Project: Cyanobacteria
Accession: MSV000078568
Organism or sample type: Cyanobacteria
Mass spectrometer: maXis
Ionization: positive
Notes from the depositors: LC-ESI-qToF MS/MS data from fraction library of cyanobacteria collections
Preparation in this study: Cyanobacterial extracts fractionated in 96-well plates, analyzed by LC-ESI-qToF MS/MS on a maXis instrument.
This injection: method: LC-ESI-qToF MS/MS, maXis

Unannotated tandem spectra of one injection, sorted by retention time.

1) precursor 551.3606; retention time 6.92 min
Peak m/z	551.355	549.251	521.210	465.257	520.210	478.191	433.209	141.093	112.054	453.223
Relative	100.0	35.8	21.5	13.1	11.4	10.1	6.3	6.2	5.6	5.5

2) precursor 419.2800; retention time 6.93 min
Peak m/z	419.275	385.231	333.168	320.259	391.199	144.075	287.169	232.123	376.236	387.250
Relative	100.0	11.1	10.2	9.4	7.9	7.2	6.9	6.5	6.1	6.0

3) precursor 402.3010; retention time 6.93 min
Peak m/z	315.252	402.297	316.256	314.245	274.211	289.149	332.254	347.246	384.283	206.143
Relative	100.0	57.1	31.7	25.7	20.9	17.4	16.5	16.4	12.4	12.2

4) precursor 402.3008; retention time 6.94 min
Peak m/z	315.254	402.297	332.254	314.245	316.257	347.241	384.293	274.214	122.096	164.103
Relative	100.0	64.4	25.3	25.2	21.1	19.5	16.4	15.8	14.3	13.3

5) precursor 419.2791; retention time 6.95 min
Peak m/z	419.277	293.187	368.689	370.162	233.113	354.216	261.187	319.223	189.053	325.073
Relative	100.0	4.9	4.9	4.9	4.7	4.7	4.5	4.4	4.3	4.3

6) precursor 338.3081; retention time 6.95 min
Peak m/z	338.308	207.099	268.227	224.201	269.140	208.101	273.175	235.129	269.229	226.212
Relative	100.0	48.9	22.8	14.8	14.6	14.4	14.0	12.8	12.8	12.2

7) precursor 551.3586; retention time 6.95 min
Peak m/z	551.356	549.251	520.210	477.198	548.381	521.213	298.098	509.268	135.080	329.152
Relative	100.0	36.2	19.7	17.7	10.7	10.5	9.5	9.4	9.2	9.0

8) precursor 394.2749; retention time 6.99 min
Peak m/z	394.270	122.094	378.277	105.069	319.223	148.076	271.156	173.134	140.052	342.835
Relative	100.0	22.7	19.9	17.8	12.1	11.2	10.5	9.1	7.6	7.2

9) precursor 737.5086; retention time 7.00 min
Peak m/z	402.295	360.286	378.294	394.272	737.499	384.282	395.281	734.397	361.290	363.247
Relative	100.0	75.1	34.8	33.9	33.2	28.1	24.2	15.9	15.2	14.3

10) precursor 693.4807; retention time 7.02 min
Peak m/z	693.478	360.288	402.296	361.290	691.453	447.220	341.213	464.322	363.250	644.243
Relative	100.0	29.5	20.6	14.7	12.6	8.8	8.3	8.2	8.0	7.9

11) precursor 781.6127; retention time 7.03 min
Peak m/z	402.298	403.299	356.258	276.191	394.266	307.217	402.196	388.190	316.222	357.257
Relative	100.0	34.4	29.7	29.4	27.3	21.7	19.1	16.2	15.4	14.9

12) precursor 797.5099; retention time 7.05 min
Peak m/z	797.500	794.976	469.272	795.467	352.216	360.292	436.286	384.282	773.486	263.108
Relative	100.0	20.3	15.6	11.9	11.4	8.8	8.4	8.3	7.8	7.5

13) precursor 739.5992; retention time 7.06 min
Peak m/z	360.287	361.290	402.301	386.304	362.302	385.293	378.297	285.241	276.194	737.494
Relative	100.0	33.3	24.5	20.8	18.9	17.4	15.5	14.6	12.0	11.5

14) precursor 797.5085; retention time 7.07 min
Peak m/z	797.499	794.969	469.278	418.273	795.487	569.288	795.976	177.015	260.098	541.305
Relative	100.0	25.3	21.9	19.4	16.7	10.1	10.1	9.0	9.0	8.0

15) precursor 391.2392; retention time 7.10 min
Peak m/z	391.237	257.144	373.294	302.208	389.262	345.175	312.230	372.282	307.158	293.183
Relative	100.0	14.6	8.4	7.7	7.5	7.4	7.2	7.1	6.1	6.0

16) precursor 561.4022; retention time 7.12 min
Peak m/z	561.396	519.200	532.245	559.792	187.046	401.262	368.173	353.261	559.486	559.618
Relative	100.0	12.4	6.9	6.2	6.0	5.8	5.7	5.6	5.6	5.6

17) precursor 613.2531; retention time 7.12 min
Peak m/z	613.250	534.266	270.314	525.196	461.227	519.237	533.247	506.264	585.250	489.226
Relative	100.0	30.1	20.7	17.2	14.5	14.3	13.3	12.7	12.0	11.0

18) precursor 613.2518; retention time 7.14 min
Peak m/z	613.246	534.262	433.250	270.316	533.252	585.249	521.381	535.260	157.018	513.264
Relative	100.0	29.1	16.1	15.3	14.4	13.8	13.0	11.9	11.5	10.3

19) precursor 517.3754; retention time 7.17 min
Peak m/z	517.371	460.222	265.110	323.177	107.971	132.986	157.100	354.175	216.067	307.127
Relative	100.0	10.2	8.2	8.0	7.7	7.7	7.5	7.5	7.4	7.4

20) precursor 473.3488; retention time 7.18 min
Peak m/z	473.342	285.246	313.282	448.770	122.056	290.080	365.208	311.190	361.278	215.094
Relative	100.0	10.0	7.4	7.4	7.1	7.1	6.6	6.3	6.3	6.1

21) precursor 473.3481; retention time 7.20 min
Peak m/z	473.346	471.244	135.031	466.769	410.198	386.239	215.140	122.027	374.258	226.958
Relative	100.0	10.7	10.3	10.3	9.5	9.1	8.9	8.7	8.7	8.3

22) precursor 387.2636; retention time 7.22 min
Peak m/z	387.262	176.092	385.293	146.060	158.058	130.066	175.085	147.065	148.073	225.207
Relative	100.0	30.2	25.6	22.4	22.4	18.2	17.7	15.0	14.0	12.2

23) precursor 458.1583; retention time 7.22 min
Peak m/z	458.154	246.961	120.056	299.197	442.275	120.017	263.989	333.866	427.311	291.237
Relative	100.0	65.4	27.4	13.8	11.5	11.1	10.7	10.7	10.3	9.7

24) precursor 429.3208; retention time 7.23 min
Peak m/z	429.318	268.210	341.201	158.956	357.377	374.112	253.147	258.193	289.149	344.296
Relative	100.0	8.0	7.8	7.7	7.2	7.0	6.9	6.7	6.7	6.7

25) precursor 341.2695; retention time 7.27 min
Peak m/z	341.265	237.129	324.324	309.308	161.099	227.189	107.085	195.141	251.119	339.076
Relative	100.0	8.9	8.2	7.3	6.6	6.3	5.9	5.9	5.8	5.8

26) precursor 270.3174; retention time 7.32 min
Peak m/z	270.316	268.263	170.155	163.149	267.975	242.780	184.176	198.186	141.126	255.270
Relative	100.0	82.9	4.6	3.7	3.1	2.8	2.8	2.8	2.7	2.7

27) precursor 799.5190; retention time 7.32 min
Peak m/z	799.514	779.958	353.227	795.545	469.274	571.308	795.490	797.507	797.595	530.294
Relative	100.0	18.8	13.9	13.5	12.5	12.2	11.1	11.0	9.8	9.5

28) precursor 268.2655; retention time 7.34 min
Peak m/z	268.263	163.146	156.138	266.233	170.150	184.169	215.132	178.164	227.033	263.980
Relative	100.0	3.0	2.1	1.7	1.5	1.2	1.2	1.1	1.1	1.1

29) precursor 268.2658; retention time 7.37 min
Peak m/z	268.264	170.154	184.172	148.175	165.128	163.148	196.140	156.134	266.178	186.122
Relative	100.0	3.8	2.9	2.5	2.4	2.2	2.2	2.2	2.2	2.1

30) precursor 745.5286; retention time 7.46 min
Peak m/z	745.519	405.315	727.507	561.740	225.160	95.049	535.233	200.949	349.187	355.172
Relative	100.0	7.6	7.6	7.2	6.8	6.7	6.7	6.1	6.0	6.0
